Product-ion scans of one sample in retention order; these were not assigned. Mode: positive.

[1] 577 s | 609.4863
123.0167 14; 147.0976 13; 163.1275 17; 187.0982 14; 207.0839 12; 211.0811 12; 223.0739 16; 330.2378 14; 351.1327 14; 370.2253 31; 392.1872 13; 606.5013 57; 606.5524 22; 607.2761 23; 607.3354 31; 607.4639 88; 607.5110 62; 609.4896 100

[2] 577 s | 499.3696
123.0520 4; 124.0727 3; 133.0000 11; 147.0147 21; 177.0662 3; 181.0629 4; 195.0798 4; 227.0807 4; 239.1037 4; 311.2097 3; 355.1817 3; 433.4084 3; 438.1855 3; 496.2128 3; 496.8412 3; 497.2289 15; 497.2697 14; 499.3712 100

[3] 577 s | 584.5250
97.0725 16; 252.2571 53; 270.2624 24; 272.2407 11; 311.1343 12; 409.2050 11; 499.3658 18; 506.4890 29; 524.5029 100; 525.5060 33; 566.5065 24; 568.5201 10; 581.4473 30; 582.2905 13; 582.4583 16; 582.5146 19; 582.5710 11; 584.5252 26

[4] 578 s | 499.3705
123.0169 4; 124.0215 6; 132.9994 21; 139.0888 5; 147.0152 22; 179.0832 7; 181.0695 7; 225.1400 5; 251.1491 4; 283.1103 4; 309.1653 5; 323.1096 5; 325.1573 8; 410.2160 4; 481.8022 4; 497.2294 20; 497.2945 7; 499.3714 100

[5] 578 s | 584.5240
240.2663 5; 252.2541 23; 253.2550 5; 270.2659 25; 271.2726 6; 272.2475 7; 499.3667 6; 506.4852 13; 524.5035 100; 525.5048 27; 526.5064 6; 566.5118 36; 567.5185 19; 581.2793 7; 581.4835 7; 582.4664 8; 582.5416 7; 584.5269 36

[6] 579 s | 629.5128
135.0582 9; 145.0766 9; 163.1254 11; 185.1144 8; 199.1280 10; 309.2462 33; 310.2484 11; 311.2517 9; 319.2281 7; 324.1910 16; 337.2451 24; 355.2520 100; 356.2580 13; 357.2712 8; 373.2618 8; 374.2752 12; 627.4880 19; 629.5110 8

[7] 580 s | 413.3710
83.0545 5; 97.0358 16; 109.0370 18; 109.0733 6; 123.0545 10; 135.0955 4; 149.1124 5; 151.1293 4; 163.1259 6; 245.2120 5; 273.2125 5; 327.2990 4; 371.3552 9; 395.3741 4; 411.1929 7; 411.2252 11; 411.2597 6; 413.3698 100

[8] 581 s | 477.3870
120.9868 7; 123.0166 11; 136.0360 4; 137.0407 4; 180.0543 5; 271.1030 5; 279.1898 4; 301.1517 4; 307.1762 5; 312.1130 6; 363.1722 4; 363.2336 5; 391.3121 5; 416.3025 4; 436.3539 6; 475.2687 5; 475.4016 5; 477.3875 100

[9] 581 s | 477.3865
111.0161 9; 166.0396 9; 172.9935 11; 191.0820 9; 253.0998 7; 261.1183 10; 301.1521 11; 373.3032 9; 391.2178 17; 419.3050 8; 421.2036 9; 435.3536 26; 436.3573 23; 453.3729 9; 463.4468 10; 475.3386 15; 475.8327 13; 477.3934 100

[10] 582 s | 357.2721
95.0571 6; 107.0568 5; 109.0732 4; 119.0606 5; 135.0926 5; 143.0696 4; 147.0940 9; 149.1096 5; 163.0969 4; 163.1270 4; 173.1136 6; 175.1325 6; 199.1272 3; 201.1466 11; 209.0608 5; 261.1674 9; 355.1687 3; 357.2710 100

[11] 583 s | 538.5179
123.0549 6; 124.0688 4; 137.0365 7; 193.0648 7; 252.2560 12; 253.2552 6; 256.2475 6; 264.2553 100; 265.2584 26; 282.2678 24; 355.0613 5; 465.2025 4; 502.4987 10; 520.5076 67; 521.5067 34; 522.5103 8; 536.6146 11; 538.5126 13

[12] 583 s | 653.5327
199.1270 3; 245.1392 4; 265.0932 2; 280.2511 3; 305.1191 2; 309.2477 4; 337.2412 4; 353.2556 3; 354.2555 2; 355.2553 8; 356.2620 2; 373.2550 3; 637.5132 4; 650.5408 3; 650.7397 3; 651.3511 3; 651.5032 12; 653.5307 100

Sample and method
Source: Homo sapiens
Acquired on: maXis
Study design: Evaluation of a fecal sampling kit by LC-MS, comparing swab storage solutions of 95% versus 100% ethanol. Kit components (swabs, solutions) and solvents were run as blanks alongside human fecal swab samples.
Treatment: storage in 95% ethanol
Material: feces on swab
Dataset: 20200205 FecalKit LCMS Evaluation
Accession: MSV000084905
